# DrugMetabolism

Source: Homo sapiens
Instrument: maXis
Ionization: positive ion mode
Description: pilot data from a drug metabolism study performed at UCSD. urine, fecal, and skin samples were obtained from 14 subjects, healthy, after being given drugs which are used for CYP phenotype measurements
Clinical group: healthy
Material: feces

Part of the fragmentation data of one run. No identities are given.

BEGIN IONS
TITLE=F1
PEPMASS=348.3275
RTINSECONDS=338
348.327 100
121.098 7
302.187 5
303.692 5
305.190 5
99.111 5
111.107 5
322.180 5
313.193 4
252.134 4
END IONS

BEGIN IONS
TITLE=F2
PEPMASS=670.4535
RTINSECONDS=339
670.460 100
667.451 31
668.125 29
667.794 24
667.508 20
365.134 17
667.839 12
644.584 11
667.577 11
668.325 11
END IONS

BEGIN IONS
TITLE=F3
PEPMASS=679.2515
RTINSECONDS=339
365.137 100
337.108 58
366.145 24
338.105 14
367.138 5
677.477 3
339.114 3
365.053 3
128.992 3
250.125 2
END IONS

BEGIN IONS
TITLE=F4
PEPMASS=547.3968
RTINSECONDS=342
547.394 100
207.108 83
526.411 80
525.399 79
545.436 79
390.285 75
411.373 70
544.395 66
524.409 58
250.189 55
END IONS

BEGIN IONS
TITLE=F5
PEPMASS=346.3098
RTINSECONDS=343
346.313 100
219.868 3
106.034 3
144.053 3
135.113 3
114.125 3
117.070 3
281.903 3
292.294 3
327.208 3
END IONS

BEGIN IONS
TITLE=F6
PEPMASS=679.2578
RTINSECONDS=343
365.137 100
337.105 34
366.142 25
338.110 10
311.296 4
304.225 3
677.428 3
572.867 2
677.382 2
514.300 2
END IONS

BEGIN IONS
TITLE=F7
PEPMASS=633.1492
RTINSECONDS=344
633.150 100
357.068 6
447.118 4
225.059 4
373.091 3
374.109 3
356.070 3
224.063 3
371.116 3
446.121 3
END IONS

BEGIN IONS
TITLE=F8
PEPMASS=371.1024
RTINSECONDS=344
355.070 100
285.010 60
356.078 55
286.010 36
371.108 33
369.294 18
143.111 11
281.053 11
95.018 10
358.079 10
END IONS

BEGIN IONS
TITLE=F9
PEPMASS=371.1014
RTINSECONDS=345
355.071 100
356.071 44
286.015 30
299.065 27
285.009 27
331.306 23
371.107 20
149.049 13
369.203 12
167.056 12
END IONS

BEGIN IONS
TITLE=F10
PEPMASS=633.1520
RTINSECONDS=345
633.151 100
373.104 10
372.111 4
371.107 4
175.132 4
447.119 4
301.057 3
299.064 3
194.156 3
225.046 3
END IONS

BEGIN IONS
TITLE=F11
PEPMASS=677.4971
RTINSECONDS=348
365.135 100
337.104 62
366.139 20
338.113 15
175.134 12
117.083 6
157.117 6
262.198 6
115.070 6
291.216 6
END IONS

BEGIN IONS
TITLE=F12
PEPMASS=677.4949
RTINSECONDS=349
365.137 100
337.104 37
366.139 28
338.107 11
137.109 5
166.126 4
233.180 4
117.089 4
115.073 3
675.482 3
END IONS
